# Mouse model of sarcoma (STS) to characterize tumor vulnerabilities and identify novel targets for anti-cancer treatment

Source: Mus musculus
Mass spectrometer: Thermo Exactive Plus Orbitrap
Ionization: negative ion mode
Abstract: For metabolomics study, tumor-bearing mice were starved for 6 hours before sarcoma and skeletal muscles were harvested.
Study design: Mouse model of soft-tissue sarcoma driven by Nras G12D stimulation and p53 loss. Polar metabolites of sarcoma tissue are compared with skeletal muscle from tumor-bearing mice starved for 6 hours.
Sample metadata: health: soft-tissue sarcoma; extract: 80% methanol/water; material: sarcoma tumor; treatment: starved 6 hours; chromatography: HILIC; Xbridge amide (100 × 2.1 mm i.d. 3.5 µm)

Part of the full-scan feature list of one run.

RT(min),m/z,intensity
6.76,201.124,6.4e4
6.76,170.080,6.2e4
6.76,320.077,2.4e4
6.76,222.030,2.2e4
6.76,293.176,2.1e4
6.76,228.205,2.0e4
6.76,283.068,1.8e4
6.76,887.655,1.6e4
6.76,150.002,1.5e4
6.76,142.051,1.3e4
6.76,220.179,1.2e4
6.76,261.055,1.2e4
6.76,181.037,1.1e4
6.76,185.118,1.1e4
6.76,378.242,1.1e4
6.76,298.070,1.1e4
6.76,144.111,9.9e3
6.76,150.056,9.8e3
6.76,282.252,9.8e3
6.76,604.495,9.4e3
6.76,213.143,9.3e3
6.76,123.045,7.3e3
6.78,188.046,2.6e4
6.78,198.075,2.5e4
6.78,270.096,1.9e4
6.78,113.061,1.8e4
6.78,299.138,1.4e4
6.78,125.900,1.3e4
6.78,214.070,9.8e3
6.78,281.114,8.7e3
6.78,358.297,8.5e3
6.78,223.134,8.4e3
6.78,336.136,8.2e3
6.78,144.103,8.1e3
6.80,684.890,9.2e4
6.80,139.001,5.5e4
6.80,228.064,3.8e4
6.80,714.900,2.6e4
6.80,224.165,2.5e4
6.80,248.058,1.6e4
6.80,257.028,1.4e4
6.80,178.087,1.2e4
6.80,167.071,1.1e4
6.80,359.150,1.1e4
6.80,193.100,1.1e4
6.80,386.328,9.9e3
6.80,239.115,7.5e3
6.82,734.915,3.4e4
6.82,187.038,3.3e4
6.82,258.171,3.2e4
6.82,164.058,2.3e4
6.82,171.103,2.0e4
6.82,214.987,1.7e4
6.82,289.080,1.5e4
6.82,720.899,1.5e4
6.82,224.068,1.4e4
6.82,148.007,1.3e4
6.82,311.116,1.2e4
6.82,187.061,9.9e3
6.82,155.071,9.7e3
6.82,190.043,8.2e3
6.85,226.996,1.8e5
6.85,357.089,1.0e5
6.85,138.023,8.0e4
6.85,161.046,5.5e4
6.85,208.986,2.1e4
6.85,226.012,2.1e4
6.85,254.015,1.9e4
6.85,211.082,1.8e4
6.85,117.024,1.6e4
6.85,295.085,1.5e4
6.85,134.865,1.3e4
6.85,189.035,1.1e4
6.85,134.973,9.5e3
6.85,210.983,8.9e3
6.85,173.082,8.4e3
6.85,140.072,8.1e3
6.87,135.050,2.7e4
6.87,132.868,1.9e4
6.87,135.045,1.4e4
6.87,335.080,8.1e3
6.89,174.017,8.9e4
6.89,142.999,7.6e4
6.89,221.067,2.7e4
6.89,203.067,1.3e4
6.89,127.076,7.9e3
6.91,187.072,3.8e4
6.91,432.181,3.2e4
6.91,125.900,1.2e4
6.91,514.673,1.1e4
6.91,190.036,8.1e3
6.94,128.072,6.5e4
6.94,296.172,2.7e4
6.94,225.098,1.7e4
6.94,325.131,1.6e4
6.94,244.130,1.3e4
6.94,130.992,1.2e4
6.94,253.217,1.1e4
6.94,154.947,1.1e4
6.96,217.119,6.5e4
6.96,149.045,3.7e4
6.96,197.093,1.1e4
6.98,119.017,2.2e5
6.98,256.059,1.2e5
6.98,288.077,1.2e5
6.98,147.066,8.0e4
6.98,201.053,7.6e4
6.98,166.080,6.6e4
6.98,225.055,6.3e4
6.98,173.009,5.7e4
6.98,272.099,5.4e4
6.98,117.056,5.3e4
6.98,130.039,3.1e4
6.98,203.051,3.0e4
6.98,309.100,2.8e4
6.98,339.147,2.4e4
6.98,131.071,2.1e4
6.98,157.087,1.7e4
6.98,283.079,1.6e4
6.98,130.106,1.5e4
6.98,230.088,1.5e4
6.98,187.058,1.3e4
6.98,204.056,1.3e4
6.98,196.994,9.5e3
6.98,270.028,9.4e3
6.98,247.067,8.7e3
6.98,223.020,8.6e3
6.98,185.082,8.4e3
7.00,182.049,4.8e4
7.00,757.919,4.3e4
7.00,341.084,2.7e4
7.00,146.082,2.5e4
7.00,172.958,2.4e4
7.00,765.917,2.1e4
7.00,163.061,1.9e4
7.00,353.126,1.7e4
7.00,277.120,1.7e4
7.00,346.056,1.4e4
7.00,787.930,1.1e4
7.00,130.056,1.1e4
7.00,281.115,1.1e4
7.00,187.098,8.6e3
7.00,252.083,8.5e3
7.00,163.025,8.4e3
7.00,188.939,8.2e3
7.00,310.151,8.0e3
7.00,111.045,7.9e3
7.00,430.166,7.2e3
7.03,314.065,1.1e5
7.03,126.905,5.0e4
7.03,304.034,4.7e4
7.03,227.079,4.1e4
7.03,244.094,3.0e4
7.03,396.168,2.8e4
7.03,130.137,2.0e4
7.03,797.969,1.9e4
7.03,767.959,1.7e4
7.03,145.098,1.6e4
7.03,173.057,1.6e4
7.03,828.986,1.5e4
7.03,353.193,1.4e4
7.03,259.022,1.1e4
7.03,154.062,8.9e3
7.03,282.119,8.7e3
7.03,192.958,8.3e3
7.03,127.040,7.4e3
7.05,743.921,1.5e5
7.05,285.094,1.5e5
7.05,713.910,1.0e5
7.05,219.077,7.3e4
7.05,773.934,7.0e4
7.05,278.088,6.8e4
7.05,586.097,5.7e4
7.05,194.068,2.1e4
7.05,766.922,2.0e4
7.05,911.465,1.8e4
7.05,184.048,1.7e4
7.05,768.964,1.4e4
7.05,156.067,1.3e4
7.05,159.066,1.3e4
7.05,453.190,1.2e4
7.05,207.004,8.9e3
7.05,188.056,7.3e3
7.07,187.010,2.8e4
7.07,301.121,1.7e4
7.07,241.094,1.6e4
7.07,162.041,1.5e4
7.07,175.996,1.5e4
7.07,234.158,1.4e4
7.07,304.061,1.2e4
7.07,138.056,1.2e4
7.07,158.989,9.0e3
7.07,202.978,7.8e3
7.07,155.046,7.5e3
7.09,371.150,2.2e5
7.09,125.001,2.0e5
7.09,168.034,9.4e4
7.09,358.136,5.1e4
7.09,410.148,2.5e4
7.09,357.109,2.2e4
